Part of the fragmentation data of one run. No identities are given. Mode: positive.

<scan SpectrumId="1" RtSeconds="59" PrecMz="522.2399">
<masses>105.070 119.049 260.990 265.105 337.025 385.163 393.085 399.150 449.147 466.184 505.220 522.246</masses>
<heights>3 3 3 3 10 5 34 1 100 2 31 34</heights>
</scan>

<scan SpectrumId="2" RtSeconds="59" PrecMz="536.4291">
<masses>119.087 133.065 205.158 223.167 277.218 295.228 337.022 373.269 389.277 399.178 405.303 407.319 449.151 451.163 454.173 454.200 465.376 483.384 483.402 501.389 519.224 519.400</masses>
<heights>5 5 11 16 18 8 7 7 10 11 7 9 19 5 10 6 22 15 10 100 20 27</heights>
</scan>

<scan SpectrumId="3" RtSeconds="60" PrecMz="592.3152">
<masses>88.114 279.228 294.236 321.250 322.233 337.016 437.190 512.399 512.424 557.403 575.322 575.425 592.321</masses>
<heights>17 1 2 1 3 3 1 5 4 3 2 7 100</heights>
</scan>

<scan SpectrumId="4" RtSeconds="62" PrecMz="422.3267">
<masses>67.056 85.030 95.084 109.107 144.102 149.027 175.018 195.124 289.209 293.032 321.222 349.096 359.302 363.253 369.281 387.300 387.318 390.250 405.158 405.297 405.316 422.328</masses>
<heights>1 3 1 1 1 1 1 1 1 3 1 14 1 1 2 1 2 1 18 1 2 100</heights>
</scan>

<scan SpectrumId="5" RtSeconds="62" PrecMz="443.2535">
<masses>59.063 119.086 121.006 133.068 135.081 147.116 207.177 291.231 301.139 339.001 361.202 383.249 389.345 390.298 390.353 407.350 408.264 425.337 425.363 425.377 426.337 443.256</masses>
<heights>25 3 3 1 2 4 1 1 1 2 2 2 13 2 5 2 3 3 4 3 2 100</heights>
</scan>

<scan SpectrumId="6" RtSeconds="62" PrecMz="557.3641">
<masses>59.063 101.108 104.104 119.084 134.100 143.121 149.022 317.116 348.305 458.289 486.393 497.188 497.216 498.208 503.413 504.409 504.430 521.362 522.427 540.335 540.426 540.450</masses>
<heights>11 14 17 9 6 23 7 10 13 9 9 21 15 37 6 9 14 9 100 6 17 14</heights>
</scan>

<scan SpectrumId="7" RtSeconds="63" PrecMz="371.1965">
<masses>59.063 119.087 129.053 133.066 135.090 157.097 157.103 159.127 173.133 175.015 185.130 203.138 221.150 259.200 268.263 275.280 315.131 315.148 321.232 353.206 354.274 371.198</masses>
<heights>80 1 2 2 1 3 1 2 2 3 6 1 2 1 5 1 2 2 1 2 2 100</heights>
</scan>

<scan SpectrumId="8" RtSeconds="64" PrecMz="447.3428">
<masses>59.065 119.083 120.088 133.108 134.115 135.079 150.102 165.094 189.165 303.228 313.235 315.242 365.140 387.304 394.280 411.318 416.225 429.317 429.340 430.228 430.249 447.340</masses>
<heights>6 2 7 9 3 2 2 3 2 4 6 9 2 5 3 3 3 13 17 24 9 100</heights>
</scan>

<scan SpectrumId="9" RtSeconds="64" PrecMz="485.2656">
<masses>71.063 88.112 89.062 133.083 248.235 328.211 386.357 389.341 390.331 390.350 404.360 414.345 422.375 424.329 431.361 432.352 449.368 450.365 450.392 467.366 468.371 485.269</masses>
<heights>20 11 3 3 4 7 3 5 4 6 24 31 11 5 5 57 10 39 6 9 76 100</heights>
</scan>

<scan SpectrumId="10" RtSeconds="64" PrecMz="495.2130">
<masses>86.098 104.107 105.111 124.999 184.073 185.077 312.260 435.155 477.316 495.213</masses>
<heights>2 8 3 3 70 20 2 3 23 100</heights>
</scan>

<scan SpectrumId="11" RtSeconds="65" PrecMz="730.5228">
<masses>274.276 275.279 281.137 316.172 415.213 432.229 432.250 437.210 453.174 457.283 503.301 547.344 616.181 617.166 670.135 670.922</masses>
<heights>100 3 2 1 6 3 1 3 2 3 1 2 2 2 2 1</heights>
</scan>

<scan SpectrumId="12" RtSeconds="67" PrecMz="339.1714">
<masses>59.062 60.065 98.976 105.069 123.117 129.068 145.107 158.995 185.130 219.017 227.047 256.964 278.937 283.107 293.167 307.189 321.213 321.250 321.275 322.199 322.247 339.172</masses>
<heights>9 13 12 6 6 8 6 15 9 14 50 36 8 100 6 10 8 6 6 6 6 77</heights>
</scan>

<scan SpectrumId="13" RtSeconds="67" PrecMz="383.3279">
<masses>59.064 81.069 95.090 107.089 121.068 121.103 131.082 133.065 147.115 151.142 157.100 159.115 173.098 187.109 201.080 231.103 249.110 301.141 365.256 365.303 365.328 383.332</masses>
<heights>2 1 1 1 1 1 1 7 1 1 2 3 1 4 1 11 4 29 2 2 1 100</heights>
</scan>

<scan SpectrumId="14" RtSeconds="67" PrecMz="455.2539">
<masses>59.063 391.363 395.163 395.369 401.343 419.353 437.363 438.327 455.251</masses>
<heights>31 1 1 1 2 4 2 2 100</heights>
</scan>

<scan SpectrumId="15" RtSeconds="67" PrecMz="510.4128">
<masses>279.225 297.239 331.270 341.248 343.266 347.281 359.286 363.244 375.285 379.282 393.322 397.213 415.362 421.355 429.356 439.356 447.371 457.367 475.327 475.374 493.384 510.405</masses>
<heights>3 5 7 4 11 5 4 8 4 4 3 5 3 6 5 29 4 54 3 82 71 100</heights>
</scan>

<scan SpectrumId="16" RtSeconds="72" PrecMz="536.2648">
<masses>105.071 147.068 161.137 277.217 279.120 279.232 339.254 340.250 371.298 387.309 393.085 399.181 405.301 449.152 465.373 483.380 500.369 501.393 519.235 519.402 519.441 536.263</masses>
<heights>11 6 7 15 8 6 9 9 9 6 28 9 21 27 16 27 5 100 86 48 5 37</heights>
</scan>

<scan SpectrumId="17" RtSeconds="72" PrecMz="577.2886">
<masses>59.062 206.086 456.204 517.241 517.258 517.289 517.312 518.332 519.333 520.343 559.333 559.452 560.387 577.288</masses>
<heights>10 2 2 4 2 1 3 3 8 5 1 3 3 100</heights>
</scan>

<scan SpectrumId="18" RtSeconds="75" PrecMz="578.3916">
<masses>104.108 184.073 502.327 520.339 578.392</masses>
<heights>2 14 7 100 16</heights>
</scan>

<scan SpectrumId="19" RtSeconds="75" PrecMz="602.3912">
<masses>104.108 184.074 526.332 544.341 602.389</masses>
<heights>2 11 6 100 21</heights>
</scan>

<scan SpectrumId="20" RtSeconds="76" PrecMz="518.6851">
<masses>88.113 104.109 119.083 124.997 159.064 184.073 258.110 313.270 381.311 405.309 415.215 459.243 483.320 483.352 483.391 483.411 494.337 500.293 500.328 500.380 516.294 516.333</masses>
<heights>11 27 19 13 13 100 7 13 19 11 29 49 9 6 19 6 6 10 43 6 6 10</heights>
</scan>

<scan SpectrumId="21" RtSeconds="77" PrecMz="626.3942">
<masses>104.106 184.072 461.204 550.328 568.341 573.469 591.454 609.482 626.390</masses>
<heights>2 7 1 6 100 1 1 2 13</heights>
</scan>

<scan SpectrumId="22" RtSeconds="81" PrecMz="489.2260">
<masses>59.062 105.070 119.048 119.085 120.095 209.110 383.139 392.334 415.204 416.225 418.374 429.157 431.179 433.132 436.378 454.352 454.369 471.345 472.276 472.345 472.420 489.228</masses>
<heights>23 2 2 3 1 1 1 1 2 4 6 1 4 1 1 1 1 3 10 2 2 100</heights>
</scan>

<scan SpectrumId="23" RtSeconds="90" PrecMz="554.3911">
<masses>104.108 184.073 478.330 496.340 554.394</masses>
<heights>2 20 8 100 15</heights>
</scan>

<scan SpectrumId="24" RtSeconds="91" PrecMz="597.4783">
<masses>59.064 104.106 184.074 318.115 319.116 319.220 459.236 478.331 479.261 479.337 496.340 497.344 498.342 517.377 518.328 535.283 535.300 537.302 537.324 580.174 580.416 597.473</masses>
<heights>3 2 13 2 3 1 1 6 2 1 100 9 1 1 1 4 6 1 2 2 1 70</heights>
</scan>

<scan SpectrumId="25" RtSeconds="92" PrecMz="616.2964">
<masses>104.108 203.007 262.074 313.271 453.184 459.249 475.215 475.242 496.354 498.143 498.340 513.193 518.323 518.367 534.296 543.144 556.280 557.164 614.215 614.335 616.289</masses>
<heights>9 6 4 4 17 14 10 3 7 8 10 29 70 3 84 3 2 35 6 2 100</heights>
</scan>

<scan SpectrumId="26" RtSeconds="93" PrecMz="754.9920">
<masses>104.107 184.075 313.270 459.247 460.256 478.329 496.340 497.344 518.320 519.331 754.991</masses>
<heights>4 8 1 15 1 7 68 5 100 5 43</heights>
</scan>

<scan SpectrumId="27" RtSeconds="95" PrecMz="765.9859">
<masses>104.107 459.249 460.251 518.322 519.327 534.310 765.983</masses>
<heights>2 22 2 100 8 1 29</heights>
</scan>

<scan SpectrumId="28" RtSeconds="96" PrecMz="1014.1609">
<masses>459.246 460.253 518.321 519.323 1014.155</masses>
<heights>28 11 100 62 71</heights>
</scan>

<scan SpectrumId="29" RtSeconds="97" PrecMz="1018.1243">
<masses>104.106 184.072 478.336 496.341 497.345 504.345 510.357 522.354 523.358 625.462 955.531 1014.450 1018.138</masses>
<heights>1 8 3 25 7 2 1 20 7 1 1 1 100</heights>
</scan>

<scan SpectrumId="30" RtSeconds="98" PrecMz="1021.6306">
<masses>104.108 459.230 459.247 475.220 496.342 497.332 497.358 498.349 500.350 518.320 519.324 523.350 524.351 534.298 535.302 599.432 991.650 1012.156 1013.659 1014.622 1014.674 1015.645</masses>
<heights>2 2 4 8 7 4 2 1 1 39 7 3 1 100 12 2 2 3 51 1 14 3</heights>
</scan>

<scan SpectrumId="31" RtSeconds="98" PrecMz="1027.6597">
<masses>459.258 460.253 496.341 518.321 519.328 520.327 534.286 534.315 535.297 544.324 544.355 545.339 545.363 546.345 991.674 991.710 1013.661 1014.664 1015.669 1016.667 1024.392 1027.667</masses>
<heights>3 1 7 20 9 1 1 1 2 2 2 2 1 2 6 1 15 17 8 1 1 100</heights>
</scan>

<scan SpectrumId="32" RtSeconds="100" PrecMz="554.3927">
<masses>104.108 184.073 478.328 496.339 554.393</masses>
<heights>3 12 8 100 15</heights>
</scan>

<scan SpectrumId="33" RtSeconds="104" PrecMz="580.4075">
<masses>104.107 184.072 504.345 522.356 580.412</masses>
<heights>2 11 7 100 15</heights>
</scan>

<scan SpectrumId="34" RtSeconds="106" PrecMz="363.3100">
<masses>59.064 89.059 133.087 149.025 149.101 151.106 177.102 195.124 251.038 251.051 281.171 281.184 328.228 328.260 345.287 346.002 346.025 363.314</masses>
<heights>5 19 31 13 4 2 9 100 5 29 15 19 13 13 10 5 16 96</heights>
</scan>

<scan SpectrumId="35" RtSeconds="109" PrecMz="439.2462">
<masses>119.085 133.065 133.101 135.080 159.117 161.132 199.110 207.099 263.126 305.168 305.186 319.194 320.204 337.209 379.221 379.249 386.333 403.357 404.322 421.355 422.356 439.251</masses>
<heights>2 4 2 7 3 2 2 5 5 4 2 100 2 2 18 4 4 1 1 2 4 76</heights>
</scan>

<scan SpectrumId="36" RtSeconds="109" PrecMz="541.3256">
<masses>104.108 184.076 219.171 281.254 299.265 317.258 317.269 339.286 457.200 457.218 482.349 483.364 487.410 504.295 504.345 505.426 506.423 506.444 511.802 523.436 524.435 541.330</masses>
<heights>7 3 10 8 3 2 3 2 4 2 5 19 5 2 10 12 7 3 3 22 9 100</heights>
</scan>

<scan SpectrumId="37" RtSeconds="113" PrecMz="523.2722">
<masses>59.063 86.098 104.107 105.110 124.999 184.073 185.076 340.290 446.277 505.347 521.693 523.270</masses>
<heights>3 3 22 5 5 100 29 5 3 65 5 9</heights>
</scan>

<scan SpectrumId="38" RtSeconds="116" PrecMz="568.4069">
<masses>104.107 184.073 492.342 510.356 568.408</masses>
<heights>2 11 7 100 18</heights>
</scan>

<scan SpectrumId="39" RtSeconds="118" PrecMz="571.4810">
<masses>89.060 133.086 134.089 177.112 178.114 221.139 265.162 266.169 283.172 327.208 328.207 371.228 372.232 455.142 512.283 512.371 513.366 554.434 569.642</masses>
<heights>13 28 8 17 6 4 2 2 2 3 4 69 100 2 10 3 8 27 3</heights>
</scan>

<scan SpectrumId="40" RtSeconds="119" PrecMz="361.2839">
<masses>59.063 81.068 105.033 119.084 163.077 164.081 240.983 301.051 301.148 301.168 302.134 319.189 320.197 344.157 344.292 361.280</masses>
<heights>76 4 14 10 27 14 45 35 63 4 8 4 58 4 13 100</heights>
</scan>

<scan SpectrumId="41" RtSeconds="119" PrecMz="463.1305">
<masses>59.063 133.015 149.041 149.051 167.057 191.006 207.034 223.063 225.038 265.019 266.998 281.053 297.083 301.151 341.009 355.071 359.189 371.108 429.101 445.120 445.390 446.198</masses>
<heights>4 4 5 5 4 9 53 71 9 13 19 100 56 7 9 39 4 40 14 26 4 11</heights>
</scan>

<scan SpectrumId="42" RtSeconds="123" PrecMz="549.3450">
<masses>119.086 120.089 133.064 134.068 235.147 236.151 263.128 264.132 307.119 308.122 321.029 377.091 397.204 398.204 411.181 412.184 433.154 489.216 531.277 532.278</masses>
<heights>27 11 6 2 1 1 7 6 2 3 2 7 4 11 2 5 3 8 2 100</heights>
</scan>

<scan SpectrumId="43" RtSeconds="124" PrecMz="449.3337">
<masses>59.063 83.086 121.101 131.088 161.130 221.165 277.218 279.234 315.233 337.017 389.190 393.082 395.316 395.341 403.365 405.379 413.343 413.367 431.354 433.082 433.146 433.159</masses>
<heights>100 4 16 4 4 7 8 38 8 9 3 6 12 6 78 9 61 6 96 6 6 49</heights>
</scan>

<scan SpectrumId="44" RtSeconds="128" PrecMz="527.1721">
<masses>133.087 184.075 185.074 186.078 187.078 223.057 224.051 272.208 327.201 328.205 336.182 397.064 398.067 453.119 454.125 471.116 508.569 509.176 510.189 510.401 510.419 527.169</masses>
<heights>2 5 3 4 1 1 1 1 5 5 2 2 1 1 5 7 1 1 39 3 2 100</heights>
</scan>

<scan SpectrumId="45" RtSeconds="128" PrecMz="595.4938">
<masses>139.109 155.105 185.117 277.216 279.227 317.114 375.359 391.356 399.333 403.354 405.371 433.329 435.345 463.372 535.186 535.208 542.451 559.471 560.479 577.481 578.488 595.486</masses>
<heights>2 2 4 3 6 16 7 8 2 6 19 5 12 7 9 3 2 50 19 100 4 82</heights>
</scan>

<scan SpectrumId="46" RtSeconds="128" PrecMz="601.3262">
<masses>71.061 71.085 133.088 301.145 345.211 416.263 487.282 506.073 531.290 533.286 546.342 583.476 599.420 601.324</masses>
<heights>14 1 1 1 2 1 1 1 1 1 1 1 1 100</heights>
</scan>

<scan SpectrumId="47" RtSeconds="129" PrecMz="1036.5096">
<masses>119.085 133.065 263.129 307.119 397.203 411.183 489.217 506.356 531.274 547.270 548.300 1036.512</masses>
<heights>3 1 2 2 5 3 1 2 100 3 48 50</heights>
</scan>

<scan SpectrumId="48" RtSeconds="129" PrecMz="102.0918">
<masses>57.071 58.068 59.901 60.047 60.084 74.099 84.083 102.093</masses>
<heights>1 2 1 100 15 1 2 90</heights>
</scan>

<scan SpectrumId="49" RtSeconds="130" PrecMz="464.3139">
<masses>88.113 171.139 205.159 223.167 281.054 282.056 287.199 292.300 310.311 383.333 390.270 390.281 390.298 401.333 411.319 429.325 429.350 446.309 446.386 447.348 462.813 464.315</masses>
<heights>6 12 1 2 1 1 1 18 13 1 2 2 1 2 2 4 2 10 1 6 1 100</heights>
</scan>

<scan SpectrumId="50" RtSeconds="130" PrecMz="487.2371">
<masses>69.070 133.041 149.035 151.052 179.001 217.098 225.065 235.109 281.070 281.124 341.307 406.382 427.216 430.084 434.372 443.320 444.265 470.395 487.238</masses>
<heights>1 1 1 3 1 10 1 21 15 1 1 1 1 1 1 1 1 1 100</heights>
</scan>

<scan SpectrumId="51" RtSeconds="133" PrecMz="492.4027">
<masses>141.020 161.094 163.109 221.187 223.165 225.040 251.201 281.047 295.197 297.078 327.248 347.285 359.283 363.170 421.351 429.382 433.262 433.286 439.354 457.363 475.377 492.406</masses>
<heights>5 8 5 4 14 4 49 6 4 6 8 5 6 6 4 9 4 5 25 33 100 60</heights>
</scan>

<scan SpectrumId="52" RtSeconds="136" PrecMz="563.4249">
<masses>104.108 105.112 162.950 283.190 339.254 503.262 504.258 546.316 561.551 563.428</masses>
<heights>9 2 2 7 7 9 55 2 3 100</heights>
</scan>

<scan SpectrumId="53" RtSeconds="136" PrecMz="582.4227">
<masses>104.108 184.073 506.361 524.372 582.426</masses>
<heights>2 13 7 100 15</heights>
</scan>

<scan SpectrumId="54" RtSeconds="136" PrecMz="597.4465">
<masses>59.060 155.113 301.222 318.213 407.398 433.372 437.350 524.374 525.383 537.271 537.304 543.461 561.459 561.491 562.478 562.501 579.443 579.501 580.502 597.448</masses>
<heights>1 1 1 1 1 2 1 2 1 1 1 1 1 11 2 2 2 15 1 100</heights>
</scan>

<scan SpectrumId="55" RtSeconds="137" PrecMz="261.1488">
<masses>71.950 98.977 99.011 99.976 109.099 131.086 141.008 158.998 171.086 200.056 244.116 261.145</masses>
<heights>4 100 21 8 5 18 31 20 27 15 33 17</heights>
</scan>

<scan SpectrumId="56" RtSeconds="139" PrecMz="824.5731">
<masses>104.110 262.077 341.315 465.240 487.277 487.299 509.279 524.372 546.353 562.325 568.331 617.205 720.302 824.568</masses>
<heights>2 1 2 14 10 4 1 4 74 3 7 2 3 100</heights>
</scan>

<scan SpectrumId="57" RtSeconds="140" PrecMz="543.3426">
<masses>104.107 162.946 184.070 240.101 316.952 323.218 328.213 329.199 341.305 373.200 447.220 447.293 459.206 459.233 506.290 506.363 507.366 513.806 514.306 524.382 526.458 543.344</masses>
<heights>7 2 1 1 1 1 1 1 3 1 1 1 2 2 1 12 1 4 1 1 1 100</heights>
</scan>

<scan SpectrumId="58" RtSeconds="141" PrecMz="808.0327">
<masses>104.109 487.281 488.297 524.384 546.354 547.358 562.324 808.039</masses>
<heights>1 19 2 1 100 10 1 25</heights>
</scan>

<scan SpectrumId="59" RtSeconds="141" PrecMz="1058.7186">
<masses>104.109 184.072 487.280 506.356 524.371 525.384 526.372 546.357 562.331 785.439 797.545 980.649 1010.628 1047.734 1048.692 1048.752 1055.336 1058.722</masses>
<heights>1 1 1 1 10 1 1 8 1 1 1 1 1 41 1 8 1 100</heights>
</scan>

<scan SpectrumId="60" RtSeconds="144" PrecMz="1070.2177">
<masses>104.108 487.280 488.282 538.387 539.388 546.353 547.355 548.351 627.469 628.472 1066.300 1067.287 1067.359 1070.216</masses>
<heights>2 23 9 2 1 100 63 1 1 1 2 3 1 80</heights>
</scan>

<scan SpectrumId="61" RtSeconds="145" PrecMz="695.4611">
<masses>59.063 104.107 203.009 262.083 412.205 413.265 447.224 503.259 506.295 524.810 546.348 554.336 554.836 562.312 580.540 605.191 635.194 635.322 635.454 661.232 664.270 695.464</masses>
<heights>5 7 2 3 2 2 1 1 2 1 3 100 8 3 21 6 2 2 5 3 3 44</heights>
</scan>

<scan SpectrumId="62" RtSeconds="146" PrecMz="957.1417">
<masses>104.108 487.276 492.350 493.351 524.367 546.351 547.336 547.350 547.373 616.153 616.186 617.179 674.238 675.225 675.413 816.012 816.037 816.497 901.491 902.462 954.059 957.147</masses>
<heights>5 8 4 5 2 42 3 4 2 3 8 16 2 6 3 12 6 4 2 2 2 100</heights>
</scan>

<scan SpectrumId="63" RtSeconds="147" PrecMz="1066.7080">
<masses>104.106 487.287 504.311 524.381 525.375 546.352 547.351 562.334 565.331 572.359 675.261 784.025 784.494 805.007 805.044 805.551 982.582 1001.793 1006.690 1043.632 1063.275 1066.712</masses>
<heights>1 1 1 1 1 28 5 1 1 1 1 1 1 2 1 1 1 1 1 4 1 100</heights>
</scan>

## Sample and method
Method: reversed-phase LC-MS QTOF positive mode
Run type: pooled QC
Dataset: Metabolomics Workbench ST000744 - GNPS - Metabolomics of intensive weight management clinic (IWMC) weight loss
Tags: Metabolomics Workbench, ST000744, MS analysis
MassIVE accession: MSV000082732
